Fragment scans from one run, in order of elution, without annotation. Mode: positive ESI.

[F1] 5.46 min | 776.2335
[776.2329,100]
[371.1013,38]
[355.0699,33]
[445.1203,22]
[429.0885,19]
[741.1957,17]
[281.0506,15]
[503.1062,15]
[341.0177,12]
[297.0825,6]
[519.1392,5]
[223.0631,5]
[266.9986,5]
[389.1119,3]
[415.0363,2]
[207.0306,1]
[725.1627,1]

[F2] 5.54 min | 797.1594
[737.4295,100]
[736.8907,71]
[780.2400,44]
[737.4724,43]
[413.2730,43]
[735.1638,29]
[211.1321,23]
[726.4205,14]
[653.5425,13]

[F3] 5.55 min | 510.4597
[510.4612,100]
[59.0619,14]
[469.3268,13]
[469.3458,7]
[492.3573,4]
[119.0321,4]
[184.0787,3]
[404.8490,2]
[343.2239,2]
[291.1848,2]
[493.4500,2]
[493.3615,1]
[119.0244,1]
[104.1090,1]
[88.1120,1]
[102.1246,1]

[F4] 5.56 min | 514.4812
[514.4794,100]
[88.1124,49]
[413.2684,28]
[479.3934,6]
[219.1758,6]
[479.3564,3]
[456.3605,3]
[427.2726,3]
[59.0639,3]
[113.0563,2]
[497.2252,2]
[497.4297,2]
[479.2219,2]
[100.1155,2]
[149.0255,2]

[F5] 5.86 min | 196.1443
[113.9509,100]
[154.9761,91]
[196.1420,28]
[69.9625,15]
[71.9421,10]
[137.1105,7]
[112.0514,7]
[179.1004,7]
[131.9609,7]
[154.0941,7]

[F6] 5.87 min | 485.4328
[485.4330,100]
[59.0627,31]
[384.3246,7]
[403.3051,3]
[468.4331,2]
[425.2062,2]
[407.2569,2]
[207.0979,2]
[365.2712,2]
[197.0764,2]
[301.1288,2]
[71.0630,2]
[100.1065,1]
[321.0182,1]

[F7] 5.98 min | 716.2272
[716.2303,100]
[429.0897,29]
[355.0714,28]
[371.1012,27]
[445.1185,15]
[667.1776,14]
[341.0186,13]
[237.0785,9]
[281.0515,7]
[267.0005,4]
[681.2039,4]
[297.0833,4]
[223.0655,3]
[681.1760,2]
[609.2588,2]
[519.1432,2]
[651.1418,2]
[184.0713,1]

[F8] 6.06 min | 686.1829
[686.1840,100]
[355.0705,51]
[391.2854,42]
[371.1022,33]
[281.0509,17]
[279.1587,14]
[149.0230,12]
[429.0893,12]
[223.0632,9]
[297.0825,8]
[266.9993,4]
[205.0860,4]
[207.0322,4]
[373.0785,3]
[167.0340,3]
[341.0175,3]
[447.0991,2]
[669.1591,2]

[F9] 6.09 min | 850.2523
[850.2515,100]
[355.0694,35]
[371.1007,27]
[445.1182,19]
[815.2136,16]
[429.0871,14]
[341.0170,9]
[281.0497,8]
[503.1069,5]
[266.9978,4]
[519.1379,3]
[297.0818,3]
[223.0627,3]
[577.1280,3]
[415.0374,2]
[221.0825,1]

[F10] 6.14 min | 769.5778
[739.5663,100]
[769.5810,75]
[680.4906,13]
[741.5621,12]
[740.0648,10]
[740.5696,10]
[723.5932,8]
[740.6064,8]
[472.8010,7]
[491.3614,6]
[744.5822,3]
[739.0504,3]
[710.0338,3]

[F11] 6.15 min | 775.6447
[717.5894,100]
[184.0724,20]
[775.6429,19]

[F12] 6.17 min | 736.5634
[736.5627,100]
[534.5223,7]
[516.5136,6]
[707.0233,5]
[707.5311,2]
[294.2782,1]
[696.4534,1]
[264.2743,1]
[517.5261,1]
[469.8116,1]
[734.2366,1]
[535.5234,1]
[86.0979,1]
[696.4832,1]

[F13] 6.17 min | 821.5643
[739.5696,100]
[821.5742,97]
[680.4937,15]
[556.5040,11]
[680.5251,5]

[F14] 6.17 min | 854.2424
[854.2450,100]
[819.2110,16]
[373.1036,11]
[357.0627,10]
[372.1069,9]
[355.0758,9]
[375.1008,8]
[446.1237,8]
[819.2421,7]
[371.0860,6]
[433.0859,6]
[359.0713,5]
[358.0649,5]
[356.0631,5]
[448.1055,4]
[357.0909,4]
[447.1498,4]
[431.0797,4]

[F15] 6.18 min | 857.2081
[740.5812,100]
[739.5681,29]
[375.0887,20]
[739.5930,10]

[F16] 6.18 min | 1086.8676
[717.5856,100]
[1086.8734,60]
[739.5743,49]
[680.4930,11]
[740.5718,11]
[718.5947,9]
[184.0717,9]

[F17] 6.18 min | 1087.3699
[1087.3708,100]
[717.5893,65]
[739.5770,43]
[718.5965,38]
[740.5649,22]
[184.0729,10]
[680.4927,5]
[556.5086,4]
[681.5084,3]

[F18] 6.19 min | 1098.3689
[739.5736,100]
[1098.3680,95]
[740.5775,55]
[680.4953,17]
[681.5017,8]
[556.5043,5]
[741.5796,4]

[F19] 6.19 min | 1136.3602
[1136.3583,100]
[739.5814,36]
[740.5876,15]
[680.4915,9]
[717.5864,8]
[1106.3083,7]
[740.5585,7]
[1105.8542,5]
[681.5114,3]
[1106.3839,3]
[1106.2438,3]
[1106.3462,3]
[739.6266,3]
[1076.8063,3]
[1076.2877,3]
[680.5195,2]
[1131.8481,1]
[815.5560,1]

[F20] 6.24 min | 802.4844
[802.4945,100]
[715.4601,40]
[532.2339,18]
[445.2033,13]
[717.5901,4]
[223.9715,2]
[579.5333,1]
[463.2099,1]

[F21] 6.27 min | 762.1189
[184.0734,100]
[580.5316,56]
[124.9997,8]

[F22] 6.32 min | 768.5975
[579.5341,100]
[751.5496,11]

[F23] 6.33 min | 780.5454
[780.5500,100]
[579.5376,17]
[721.4747,6]
[745.6209,6]
[597.4912,5]
[580.5289,4]
[721.4957,2]
[641.4493,2]
[146.9794,2]
[182.9911,1]
[575.4918,1]
[502.4116,1]
[763.5770,1]
[457.2766,1]
[763.5322,1]
[183.0116,1]
[764.5641,1]
[739.4492,1]

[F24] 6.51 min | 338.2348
[59.0630,100]
[60.0661,17]
[60.0826,15]
[303.3045,7]
[279.0916,4]

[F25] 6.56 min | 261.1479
[98.9761,100]
[140.0023,41]
[160.0345,33]
[201.0648,31]
[141.0021,27]
[158.9944,23]
[99.9765,23]
[159.0424,22]
[159.9951,18]
[200.0254,10]
[159.0270,10]
[244.1566,8]
[220.0862,7]
[201.1799,7]
[244.1118,4]
[242.9577,4]
[220.1030,4]
[159.0041,3]

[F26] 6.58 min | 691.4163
[413.2661,100]
[691.4188,37]
[301.1407,30]

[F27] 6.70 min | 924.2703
[924.2727,100]
[371.1021,28]
[355.0709,27]
[429.0898,24]
[889.2354,18]
[445.1209,18]
[341.0180,9]
[281.0511,6]
[503.1059,4]
[519.1379,4]
[266.9991,3]
[297.0828,2]
[223.0632,2]
[651.1458,2]
[415.0376,1]
[577.1268,1]
[221.0838,1]

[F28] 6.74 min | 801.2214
[801.2286,100]
[741.5004,4]
[59.0633,4]
[531.1987,4]
[718.4946,2]
[741.3025,2]
[741.5177,2]
[392.2953,1]
[700.5093,1]
[564.0894,1]
[700.4859,1]
[59.0734,1]

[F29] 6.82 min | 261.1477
[98.9752,100]
[159.0292,47]
[141.0036,47]
[201.0511,30]
[160.0391,30]
[99.9758,26]
[159.9976,19]
[54.9865,16]
[220.0818,13]
[160.0297,10]
[201.0638,9]
[201.0717,9]
[242.9871,8]
[201.1026,8]
[111.0480,7]
[140.0003,6]
[59.0617,5]
[201.1356,5]

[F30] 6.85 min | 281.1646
[151.0275,100]
[150.0258,69]
[149.0224,57]
[281.1662,23]
[207.0897,18]
[206.0871,8]
[122.0309,4]
[123.0342,4]
[205.0853,4]
[121.0275,4]

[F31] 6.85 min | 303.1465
[303.1488,100]
[286.2053,6]
[285.1711,4]
[180.9683,3]
[88.1126,3]
[199.0660,3]
[164.9424,2]
[285.1528,2]

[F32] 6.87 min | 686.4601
[391.2840,100]
[279.1597,31]
[149.0221,25]
[686.4624,13]
[205.0829,8]
[167.0327,6]

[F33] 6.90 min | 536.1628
[281.0509,100]
[536.1644,87]
[519.1506,48]
[415.0418,25]
[503.0916,21]
[503.1162,18]
[415.0297,16]
[147.0673,16]
[341.0158,15]
[478.2314,14]
[221.0838,12]
[326.9682,12]
[415.0205,11]
[476.2235,11]
[483.8593,7]
[167.9864,6]
[147.0543,6]
[146.1519,6]

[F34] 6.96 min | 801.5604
[801.5642,100]
[194.9988,7]
[700.4805,4]
[629.5531,3]
[392.2854,3]
[411.2453,3]
[741.8723,2]
[700.5196,2]
[796.1575,2]
[743.4821,2]
[738.4309,2]
[607.5477,2]
[579.5207,2]
[530.1907,1]
[741.4725,1]
[393.2983,1]
[531.1914,1]
[150.0236,1]

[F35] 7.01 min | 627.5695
[627.5627,100]
[515.2131,28]
[413.2652,14]
[59.0627,13]
[301.1362,11]
[610.5217,11]
[310.2491,8]
[327.2586,6]
[459.1599,5]
[571.2864,5]
[610.4966,5]
[328.2477,4]
[365.1187,4]
[295.2272,3]
[309.2354,3]
[296.2245,2]
[567.1844,2]
[277.2183,2]

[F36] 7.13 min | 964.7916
[574.5156,100]
[964.7968,65]
[413.2662,17]

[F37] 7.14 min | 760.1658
[184.0748,100]
[700.4778,30]
[445.1251,24]
[341.0194,10]

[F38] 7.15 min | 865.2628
[865.2665,100]
[355.0676,14]
[356.0731,12]
[446.1187,11]
[764.6036,9]
[445.1210,8]
[371.0963,8]
[372.0994,8]
[504.1055,8]
[429.0830,7]
[816.2308,6]
[237.0777,6]
[341.0242,6]
[281.0520,6]
[763.6197,5]
[762.6337,4]
[371.1216,3]
[762.5950,3]

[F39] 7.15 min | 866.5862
[866.5863,100]
[784.5829,76]
[725.5029,11]
[579.5312,4]
[356.0738,3]
[601.5242,3]
[355.0715,3]

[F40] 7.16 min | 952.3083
[952.3132,100]
[676.5416,63]
[860.7593,22]
[860.7298,13]
[492.3389,9]
[677.0526,7]
[541.4021,5]
[334.2411,5]
[492.3590,5]
[334.2647,4]
[677.0325,2]

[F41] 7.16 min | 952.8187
[677.0425,100]
[860.7280,49]
[861.7315,34]
[676.5441,31]
[493.3607,25]
[492.3472,24]
[677.5511,19]
[861.7892,18]
[860.7612,15]
[541.4204,15]
[784.5650,13]
[762.5754,9]
[676.5155,8]
[541.9063,7]
[492.3697,7]
[334.2479,6]

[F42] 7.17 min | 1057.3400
[1057.3374,100]
[781.5753,85]
[782.0777,16]
[492.3458,11]
[646.4368,3]
[785.5869,3]
[579.5241,3]

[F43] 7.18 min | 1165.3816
[784.5836,100]
[1165.3834,96]
[785.5865,11]
[725.5115,8]

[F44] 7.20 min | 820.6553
[762.6016,100]
[820.6558,24]
[184.0728,11]

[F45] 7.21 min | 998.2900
[998.2930,100]
[371.1006,17]
[355.0706,14]
[429.0890,12]
[445.1194,11]
[963.2541,10]
[503.1075,6]
[341.0183,4]
[281.0514,4]
[519.1406,2]
[266.9992,1]
[297.0815,1]
[720.5582,1]
[223.0631,1]
[415.0394,1]
[221.0840,1]
[947.2338,1]
[741.1918,1]

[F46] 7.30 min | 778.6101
[778.6071,100]
[579.5352,47]
[720.5558,28]

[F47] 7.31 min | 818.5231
[758.4985,100]
[818.5229,44]
[715.4584,14]
[445.2030,5]

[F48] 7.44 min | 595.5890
[595.5878,100]
[317.1131,13]
[59.0627,7]
[577.5056,2]
[535.2064,1]
[317.1974,1]
[537.5428,1]
[477.2417,1]

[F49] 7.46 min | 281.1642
[151.0276,100]
[150.0255,81]
[149.0224,56]
[281.1639,27]
[207.0903,18]
[206.0879,8]
[122.0302,5]
[121.0278,4]
[205.0861,3]
[123.0347,3]

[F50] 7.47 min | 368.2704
[88.1129,100]
[89.1156,52]
[323.3105,12]
[199.9641,12]
[351.2474,11]
[333.2856,6]
[165.9785,5]
[90.1187,5]
[280.1025,5]
[351.3057,5]
[102.1275,4]
[90.0900,3]
[351.2058,3]

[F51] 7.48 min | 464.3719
[464.3772,100]
[74.0979,53]
[382.4016,7]
[343.0195,5]
[447.1143,4]
[429.0724,3]
[301.1493,2]
[341.0165,2]
[223.0627,2]
[88.1125,2]
[149.0256,2]

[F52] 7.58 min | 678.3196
[580.5405,100]
[661.4615,15]
[254.2551,4]

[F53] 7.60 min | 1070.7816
[663.4514,100]
[680.4810,19]
[1070.7719,13]
[607.3869,10]
[551.3230,5]

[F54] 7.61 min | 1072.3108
[1072.3101,100]
[355.0701,17]
[371.1017,17]
[1037.2756,14]
[445.1200,12]
[429.0891,12]
[503.1056,7]
[281.0507,5]
[341.0181,5]
[519.1382,2]
[577.1279,2]
[266.9998,1]
[297.0827,1]
[1021.2460,1]
[221.0846,1]
[815.2165,1]
[415.0371,1]
[223.0638,1]

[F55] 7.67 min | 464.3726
[464.3665,100]
[74.0981,46]
[447.2805,4]
[382.4014,4]
[88.1168,4]
[102.1305,2]

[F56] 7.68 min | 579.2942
[301.1399,100]
[579.2958,21]
[253.2541,3]

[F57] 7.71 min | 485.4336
[485.4292,100]
[59.0612,38]
[468.4479,23]
[384.3307,5]
[327.2877,4]
[113.0560,3]

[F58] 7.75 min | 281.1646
[151.0276,100]
[150.0263,86]
[149.0233,54]
[207.0904,19]
[206.0883,9]
[122.0334,6]
[121.0288,4]
[123.0358,3]
[205.0916,3]

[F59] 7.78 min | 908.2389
[908.2423,100]
[371.1006,16]
[355.0714,13]
[445.1204,12]
[429.0884,8]
[341.0184,4]
[281.0506,4]
[266.9997,2]
[297.0803,2]
[503.1111,2]
[519.1297,1]
[223.0667,1]
[848.4457,1]
[447.1021,1]
[299.0613,1]

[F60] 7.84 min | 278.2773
[149.0225,100]
[205.0862,27]
[158.0110,13]
[98.9751,6]
[121.0277,3]

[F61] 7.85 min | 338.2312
[59.0620,100]
[60.0664,18]
[60.0831,17]
[321.3062,9]
[280.1008,8]
[256.2617,7]
[321.2667,6]
[303.3156,6]
[149.0290,4]

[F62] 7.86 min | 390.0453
[355.2780,100]
[149.0213,59]
[88.1091,31]
[373.3322,21]
[329.9673,20]
[301.1367,19]
[286.0303,18]
[271.9384,18]
[355.2108,15]
[349.0714,15]
[102.1301,15]
[167.0367,11]
[57.0741,10]
[345.9916,10]
[313.2777,10]
[267.1995,9]
[263.2344,9]
[112.0991,6]

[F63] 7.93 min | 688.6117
[653.5729,100]
[688.6093,40]
[327.2892,13]
[671.5858,7]
[401.3259,5]
[392.2889,4]
[579.5367,4]
[393.2912,3]

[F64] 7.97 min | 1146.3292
[1146.3293,100]
[1111.2931,17]
[371.1016,16]
[355.0703,15]
[429.0894,14]
[445.1211,12]
[503.1084,5]
[341.0182,4]
[281.0515,4]
[519.1385,3]
[266.9979,1]
[577.1266,1]
[1095.2598,1]
[221.0833,1]
[297.0825,1]
[651.1448,1]
[415.0364,1]
[889.2325,1]

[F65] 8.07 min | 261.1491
[98.9760,100]
[201.0619,61]
[159.0343,51]
[99.9787,46]
[158.9990,40]
[160.0327,36]
[141.0064,14]
[140.0031,10]

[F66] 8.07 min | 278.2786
[149.0223,100]
[205.0843,27]
[158.0141,16]
[98.9755,7]
[121.0293,5]
[243.1126,3]

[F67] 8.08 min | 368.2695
[368.2662,100]
[88.1122,66]
[89.1161,36]
[199.9682,14]
[90.1206,10]
[351.2243,4]
[350.1565,4]
[59.0576,3]

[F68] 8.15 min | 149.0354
[121.0279,100]
[65.0402,93]
[93.0337,48]
[80.0263,4]

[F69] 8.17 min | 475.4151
[475.4186,100]
[419.3532,52]
[149.0603,39]
[107.0472,37]
[415.2801,18]
[163.1126,17]
[167.0685,14]
[301.1438,13]
[415.1345,9]
[387.0804,8]
[458.3922,7]
[205.1303,6]
[363.1653,6]
[251.0523,5]
[121.0662,5]
[440.3854,4]

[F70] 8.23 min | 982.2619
[982.2603,100]
[371.1017,13]
[355.0706,12]
[445.1206,9]
[429.0892,6]
[341.0182,3]
[281.0519,3]
[519.1356,2]
[503.1116,2]
[297.0852,1]
[266.9965,1]
[979.1235,1]
[415.0335,1]
[223.0644,1]

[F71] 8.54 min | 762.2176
[762.2226,100]
[184.0729,10]
[283.0484,4]
[281.0507,3]
[507.1044,3]
[505.1048,3]
[431.0904,2]
[282.0526,2]
[343.0163,2]
[506.1051,2]
[357.0723,2]
[433.0832,2]
[284.0490,1]
[417.0386,1]
[432.0880,1]
[342.0203,1]
[341.0192,1]
[504.1122,1]

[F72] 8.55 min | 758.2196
[758.2238,100]
[281.0521,11]
[503.1063,10]
[341.0189,6]
[429.0848,6]
[355.0713,4]
[415.0374,4]
[221.0845,2]
[207.0308,1]
[326.9680,1]
[755.8070,1]
[147.0631,1]
[295.0971,1]
[267.0003,1]

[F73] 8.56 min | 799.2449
[799.2488,100]
[392.2864,15]
[391.2883,14]
[739.3904,9]
[149.0209,7]
[391.2652,4]
[59.0627,4]
[737.4545,4]
[764.5281,3]
[746.5157,3]
[695.6343,3]
[656.8029,3]
[279.1561,3]
[739.4542,2]
[737.4329,2]
[167.0364,2]
[636.5887,2]
[635.9194,2]

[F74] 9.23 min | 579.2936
[301.1417,100]
[579.2899,23]

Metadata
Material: lipid standards
Run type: standard
Method: reversed-phase LC-MS QTOF positive mode
Project: Metabolomics Workbench ST000744 - GNPS - Metabolomics of intensive weight management clinic (IWMC) weight loss
Keywords: Metabolomics Workbench, ST000744, MS analysis
